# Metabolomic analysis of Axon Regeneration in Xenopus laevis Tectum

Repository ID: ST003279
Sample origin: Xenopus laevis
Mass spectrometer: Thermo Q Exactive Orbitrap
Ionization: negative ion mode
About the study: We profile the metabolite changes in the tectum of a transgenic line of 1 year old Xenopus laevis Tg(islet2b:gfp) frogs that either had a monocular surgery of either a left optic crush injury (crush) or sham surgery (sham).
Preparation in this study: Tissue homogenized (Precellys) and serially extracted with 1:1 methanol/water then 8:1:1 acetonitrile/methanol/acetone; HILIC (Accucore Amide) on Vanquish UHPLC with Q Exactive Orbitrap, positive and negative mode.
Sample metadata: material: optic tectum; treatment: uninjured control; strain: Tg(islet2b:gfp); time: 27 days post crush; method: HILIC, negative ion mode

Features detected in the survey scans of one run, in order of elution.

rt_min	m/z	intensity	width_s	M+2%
1.48	194.988	3.4e4	5	-
1.48	132.866	3.3e4	3	-
1.48	275.824	3.2e4	3	-
1.48	112.982	2.4e4	7	-
1.48	262.976	2.3e4	5	-
1.48	115.920	2.1e4	8	-
1.48	294.982	2.0e4	8	-
1.48	208.987	1.8e4	4	-
1.48	118.991	1.7e4	3	-
1.48	116.927	1.7e4	4	-
1.48	153.868	1.6e4	5	-
1.48	155.865	1.3e4	4	-
1.48	180.989	1.3e4	4	-
1.48	210.983	1.1e4	4	-
1.48	436.072	1.1e4	4	-
1.48	197.963	1.1e4	13	-
1.48	322.048	9.7e3	4	-
1.48	366.089	8.9e3	4	-
1.49	138.005	3.2e4	4	-
1.49	150.889	1.7e4	4	-
1.49	168.836	1.3e4	4	-
1.49	199.798	8.6e3	7	-
1.51	167.836	5.8e4	3	-
1.51	169.833	3.7e4	5	-
1.51	170.832	1.9e4	5	-
1.51	171.831	1.3e4	14	-
1.51	171.830	1.1e4	5	-
1.51	192.928	1.1e4	5	-
1.53	186.103	1.7e5	6	-
1.53	155.873	1.6e5	5	-
1.53	200.119	1.4e5	5	-
1.53	136.861	1.4e5	6	-
1.53	68.994	1.1e5	9	-
1.53	259.816	1.0e5	5	-
1.53	148.006	8.9e4	5	-
1.53	173.084	8.2e4	5	-
1.53	157.871	6.4e4	5	-
1.53	138.859	6.2e4	6	-
1.53	325.185	6.0e4	8	-
1.53	300.097	5.4e4	5	-
1.53	314.112	4.4e4	6	-
1.53	158.846	4.0e4	5	-
1.53	218.817	3.3e4	4	-
1.53	157.870	3.1e4	5	-
1.53	345.184	2.9e4	7	-
1.53	256.050	2.6e4	5	-
1.53	190.004	2.5e4	6	-
1.53	250.112	2.0e4	13	-
1.53	459.197	2.0e4	5	-
1.53	173.118	1.9e4	5	-
1.53	297.153	1.9e4	6	-
1.53	461.194	1.7e4	5	-
1.53	253.827	1.7e4	4	-
1.53	159.844	1.7e4	5	-
1.53	222.080	1.7e4	9	-
1.53	166.832	1.7e4	5	-
1.53	190.928	1.6e4	5	-
1.53	256.822	1.6e4	5	-
1.53	258.819	1.6e4	5	-
1.53	188.861	1.5e4	5	-
1.53	189.931	1.3e4	5	-
1.53	206.113	1.3e4	4	-
1.53	332.123	1.3e4	7	-
1.53	297.869	1.2e4	4	-
1.53	235.926	1.1e4	7	-
1.53	299.866	1.0e4	5	-
1.53	170.870	9.8e3	5	-
1.53	261.813	9.4e3	6	-
1.53	222.811	9.3e3	5	-
1.53	121.943	8.9e3	4	-
1.53	123.901	8.7e3	6	-
1.53	175.980	8.5e3	13	-
1.53	126.904	8.4e3	5	-
1.53	199.798	8.2e3	13	-
1.53	228.798	8.2e3	4	-
1.53	339.233	8.1e3	6	-
1.53	174.955	7.9e3	5	-
1.53	189.861	7.7e3	6	-
1.55	205.839	2.5e5	4	-
1.55	207.836	2.5e5	4	-
1.55	421.227	2.0e5	9	4
1.55	139.001	2.0e5	8	-
1.55	214.135	1.7e5	6	-
1.55	164.004	1.3e5	6	13
1.55	191.000	9.7e4	5	-
1.55	209.833	8.5e4	4	-
1.55	224.827	7.5e4	13	-
1.55	146.965	7.3e4	10	-
1.55	328.128	6.8e4	5	-
1.55	594.323	6.1e4	4	-
1.55	391.189	5.4e4	4	-
1.55	206.012	5.3e4	6	-
1.55	135.970	5.2e4	5	-
1.55	386.075	5.2e4	7	-
1.55	138.005	4.9e4	6	-
1.55	105.959	4.7e4	12	-
1.55	180.972	4.4e4	4	-
1.55	110.975	4.2e4	5	-
1.55	265.148	3.9e4	7	-
1.55	129.975	3.8e4	4	-
1.55	381.160	3.7e4	5	31
1.55	115.003	3.6e4	5	-
1.55	277.131	3.5e4	13	-
1.55	128.959	3.1e4	4	-
1.55	220.814	3.1e4	4	-
1.55	311.169	3.0e4	8	-
1.55	191.854	2.8e4	4	-
1.55	498.280	2.8e4	5	-
1.55	241.758	2.8e4	7	-
1.55	226.824	2.7e4	13	-
1.55	287.078	2.6e4	6	-
1.55	156.056	2.6e4	5	-
1.55	298.943	2.6e4	15	-
1.55	249.099	2.4e4	13	-
1.55	118.004	2.4e4	5	-
1.55	239.760	2.4e4	5	-
1.55	260.141	2.3e4	6	-
1.55	119.946	2.3e4	4	-
1.55	232.109	2.2e4	7	-
1.55	159.869	2.1e4	5	-
1.55	178.815	2.0e4	6	-
1.55	264.136	1.9e4	5	-
1.55	263.115	1.9e4	7	-
1.55	438.244	1.8e4	6	-
1.55	82.953	1.8e4	7	-
1.55	203.844	1.8e4	4	-
1.55	246.125	1.7e4	7	-
1.55	243.755	1.7e4	10	-
1.55	484.264	1.7e4	7	-
1.55	199.800	1.7e4	17	-
1.55	185.865	1.7e4	5	-
1.55	226.801	1.6e4	5	-
1.55	216.880	1.6e4	5	-
1.55	339.200	1.6e4	8	-
1.55	236.081	1.5e4	14	-
1.55	316.948	1.5e4	6	-
1.55	177.844	1.4e4	4	-
1.55	178.880	1.3e4	4	-
1.55	231.931	1.3e4	5	-
1.55	321.103	1.3e4	4	-
1.55	186.864	1.3e4	5	-
1.55	408.179	1.3e4	4	-
1.55	236.096	1.3e4	13	-
1.55	121.003	1.2e4	7	-
1.55	305.963	1.2e4	5	-
1.55	281.126	1.1e4	5	-
1.55	181.837	1.1e4	6	-
1.55	161.849	1.1e4	4	-
1.55	231.071	1.1e4	6	-
1.55	307.961	1.1e4	5	-
1.55	213.883	1.1e4	13	-
1.55	182.996	1.1e4	6	-
1.55	179.840	9.7e3	4	-
1.55	789.491	9.1e3	10	-
1.55	309.102	9.0e3	6	-
1.55	346.214	8.7e3	4	-
1.55	284.071	8.6e3	5	-
1.55	219.090	8.3e3	4	-
1.55	102.956	8.3e3	7	-
1.55	196.946	8.2e3	5	-
1.55	211.830	8.2e3	5	-
1.55	512.295	8.1e3	5	-
1.55	287.151	7.8e3	7	-
1.55	258.047	7.8e3	5	-
1.55	183.920	7.6e3	4	-
1.56	80.974	2.2e5	12	-
1.56	187.861	1.4e5	6	-
1.56	82.971	7.4e4	10	-
1.58	197.803	5.3e4	9	-
1.63	112.987	1.6e4	7	-
1.65	107.993	1.2e5	5	-
1.65	164.835	6.5e4	10	-
1.65	124.983	3.6e4	4	-
1.65	110.975	2.2e4	5	-
1.65	263.115	1.9e4	5	-
1.65	165.018	1.8e4	13	-
1.67	243.899	6.5e4	12	-
1.67	164.004	4.6e4	7	-
1.67	245.895	2.5e4	12	-
1.67	144.991	2.4e4	7	-
1.67	209.949	2.3e4	13	17
1.67	172.092	2.2e4	19	-
1.67	172.093	9.9e3	12	-
1.67	160.838	9.3e3	9	-
1.69	114.016	6.5e4	10	-
1.69	195.806	3.0e4	6	-
1.69	197.804	2.8e4	5	-
1.69	195.807	2.0e4	6	-
1.69	112.987	1.1e4	6	-
1.77	123.901	2.4e5	4	-
1.77	155.873	2.3e5	4	-
1.77	222.830	1.6e5	4	-
1.77	209.834	1.5e5	4	-
1.77	224.827	1.5e5	3	28
1.77	138.859	1.5e5	6	-
1.77	214.135	1.5e5	4	-
1.77	186.103	1.4e5	4	-
1.77	162.982	1.3e5	7	-
1.77	200.119	1.2e5	4	-
1.77	139.001	1.1e5	4	-
1.77	107.993	1.0e5	3	-
1.77	125.899	1.0e5	3	-
1.77	114.016	8.1e4	4	-
1.77	180.899	8.1e4	7	-
1.77	235.926	7.6e4	4	-
1.77	157.872	7.1e4	4	-
1.77	191.855	7.1e4	4	-
1.77	170.870	6.7e4	7	-
1.77	256.050	6.5e4	4	30
1.77	241.899	6.3e4	5	-
1.77	125.898	6.0e4	6	-
1.77	336.078	6.0e4	4	-
1.77	164.004	5.9e4	3	-
1.77	275.825	5.3e4	4	-
1.77	273.828	4.7e4	4	-
1.77	185.865	4.5e4	4	-
1.77	146.938	4.4e4	5	-
1.77	68.994	4.3e4	7	-
1.77	135.004	4.3e4	4	-
1.77	172.867	4.1e4	7	-
1.77	82.953	4.1e4	6	-
1.77	158.846	4.1e4	6	-
1.77	137.008	3.8e4	3	-
1.77	305.964	3.7e4	6	-
1.77	215.868	3.7e4	3	-
1.77	189.931	3.6e4	6	-
1.77	197.889	3.3e4	5	-
1.77	300.097	3.3e4	4	-
1.77	203.844	3.1e4	4	-
1.77	307.961	3.0e4	7	-
1.77	157.870	3.0e4	6	-
1.77	127.896	2.8e4	5	-
1.77	218.817	2.7e4	4	-
1.77	314.113	2.6e4	4	-
1.77	178.815	2.6e4	6	-
1.77	163.846	2.6e4	6	-
1.77	161.849	2.5e4	5	-
1.77	220.814	2.5e4	4	-
1.77	159.869	2.4e4	6	-
1.77	231.932	2.4e4	6	-
1.77	138.005	2.4e4	7	-
1.77	182.896	2.3e4	5	-
1.77	217.865	2.2e4	5	-
1.77	176.817	2.2e4	6	-
1.77	118.014	2.1e4	4	-
1.77	159.878	2.1e4	7	-
1.77	129.975	2.0e4	3	-
1.77	181.837	2.0e4	7	-
1.77	157.862	1.9e4	6	-
1.77	141.867	1.9e4	5	-
1.77	161.842	1.8e4	6	-
1.77	210.884	1.8e4	5	-
1.77	244.807	1.8e4	6	-
1.77	166.833	1.7e4	6	-
1.77	179.840	1.7e4	5	-
1.77	246.805	1.7e4	6	-
1.77	211.831	1.7e4	6	-
1.77	84.950	1.7e4	7	-
1.77	345.184	1.6e4	6	-
1.77	277.822	1.5e4	6	-
1.77	143.864	1.5e4	5	-
1.77	195.816	1.5e4	5	-
1.77	236.081	1.4e4	5	-
1.77	177.844	1.4e4	5	-
1.77	287.078	1.4e4	4	-
1.77	102.956	1.3e4	5	-
1.77	179.902	1.3e4	6	-
1.77	116.927	1.3e4	7	-
1.77	124.954	1.2e4	5	-
1.77	264.136	1.1e4	5	-
1.77	232.109	1.1e4	4	-
1.77	126.880	1.1e4	6	-
1.77	180.812	1.1e4	7	-
1.77	159.886	1.0e4	6	-
1.77	249.849	9.8e3	6	-
1.77	159.859	9.6e3	4	-
1.77	161.875	9.2e3	5	-
1.77	119.946	9.2e3	5	-
1.77	219.855	9.1e3	5	-
1.77	245.947	9.1e3	8	-
1.77	498.281	8.5e3	5	-
1.77	246.125	8.4e3	7	-
1.77	286.741	8.4e3	5	-
1.77	179.841	7.9e3	5	-
1.77	108.935	7.6e3	6	-
1.79	144.923	2.2e4	4	-
1.79	115.920	8.5e3	4	-
1.81	193.815	7.4e4	4	-
1.81	248.961	2.4e4	6	-
1.81	230.766	2.3e4	6	-
1.81	234.761	1.7e4	5	-
1.81	132.869	1.4e4	5	-
1.81	136.909	1.4e4	5	-
1.81	316.948	1.3e4	7	-
1.81	309.959	1.2e4	5	-
1.81	188.933	1.1e4	5	-
1.81	267.748	9.7e3	5	-
1.81	258.916	9.2e3	5	-
1.81	196.947	8.5e3	5	-
1.83	312.732	4.9e4	6	-
1.83	180.972	4.0e4	6	-
1.83	128.959	3.5e4	6	-
1.83	314.729	3.3e4	6	-
1.83	142.896	3.0e4	7	-
1.83	310.734	2.7e4	5	-
1.83	232.764	2.1e4	6	-
1.83	229.791	1.8e4	6	-
1.83	316.727	1.3e4	5	-
1.84	158.870	1.7e4	6	-
1.84	179.862	1.0e4	15	-
1.84	112.982	1.0e4	4	-
1.84	231.829	7.8e3	13	-
1.90	144.991	3.1e4	6	-
1.93	186.002	2.6e5	3	-
1.93	165.001	2.4e5	6	-
1.93	123.901	2.1e5	5	-
1.93	138.859	2.1e5	6	-
1.93	164.836	1.8e5	3	-
1.93	190.928	1.6e5	3	-
1.93	352.073	1.6e5	4	-
1.93	227.794	1.5e5	5	-
1.93	186.103	1.5e5	4	-
1.93	209.834	1.5e5	4	-
1.93	421.227	1.4e5	6	-
1.93	107.993	1.4e5	4	-
1.93	82.953	1.3e5	4	-
1.93	336.078	1.2e5	4	-
1.93	224.827	1.1e5	3	-
1.93	222.830	1.1e5	4	-
1.93	257.820	1.1e5	4	-
1.93	157.872	1.1e5	6	-
1.93	139.001	1.0e5	6	-
1.93	82.971	1.0e5	6	-
1.93	255.822	9.0e4	4	-
1.93	125.899	8.7e4	5	-
1.93	273.828	8.3e4	5	-
1.93	180.899	7.3e4	5	-
1.93	235.926	7.1e4	5	-
1.93	275.825	6.8e4	5	-
1.93	142.896	6.5e4	5	-
1.93	328.128	6.1e4	4	-
1.93	173.084	5.9e4	5	-
1.93	256.050	5.7e4	4	-
1.93	148.007	5.5e4	4	-
1.93	125.898	4.8e4	5	-
1.93	305.964	4.7e4	5	-
1.93	68.994	4.6e4	12	-
1.93	307.961	4.6e4	3	-
1.93	128.959	4.5e4	4	-
1.93	189.931	4.3e4	5	-
1.93	191.000	4.3e4	5	-
1.93	157.870	4.2e4	5	-
1.93	218.817	4.1e4	4	-
1.93	226.824	4.0e4	5	-
1.93	300.097	3.9e4	4	-
1.93	312.732	3.9e4	5	-
1.93	105.959	3.9e4	4	-
1.93	159.869	3.6e4	7	-
1.93	203.844	3.6e4	5	-
1.93	84.990	3.4e4	4	-
1.93	314.729	3.3e4	5	-
1.93	231.932	3.3e4	4	-
1.93	314.113	3.3e4	4	-
1.93	259.817	3.2e4	5	-
1.93	84.950	3.2e4	6	-
1.93	148.952	3.2e4	4	-
1.93	215.868	3.0e4	5	-
1.93	129.975	3.0e4	4	-
1.93	262.976	2.9e4	4	-
1.93	220.814	2.8e4	5	-
1.93	232.764	2.8e4	6	-
1.93	135.970	2.7e4	5	-
1.93	325.185	2.7e4	6	-
1.93	146.938	2.7e4	6	-
1.93	144.894	2.6e4	6	-
1.93	144.893	2.6e4	6	-
1.93	246.805	2.5e4	6	-
1.93	127.896	2.5e4	6	-
1.93	98.906	2.4e4	5	-
1.93	138.005	2.3e4	5	-
1.93	244.807	2.2e4	8	-
1.93	132.869	2.2e4	6	-
1.93	105.018	2.2e4	4	-
1.93	230.766	2.2e4	6	-
1.93	194.988	2.1e4	14	-
1.93	176.817	2.1e4	3	-
1.93	226.978	2.0e4	4	-
1.93	152.925	2.0e4	5	-
1.93	277.131	2.0e4	6	-
1.93	146.965	1.9e4	3	-
1.93	265.148	1.9e4	6	-
1.93	436.072	1.9e4	3	-
1.93	232.109	1.9e4	6	-
1.93	217.866	1.9e4	6	-
1.93	224.983	1.9e4	3	-
1.93	156.056	1.8e4	5	-
1.93	166.833	1.8e4	7	-
1.93	249.100	1.8e4	4	-
1.93	298.943	1.8e4	7	-
1.93	192.928	1.8e4	6	-
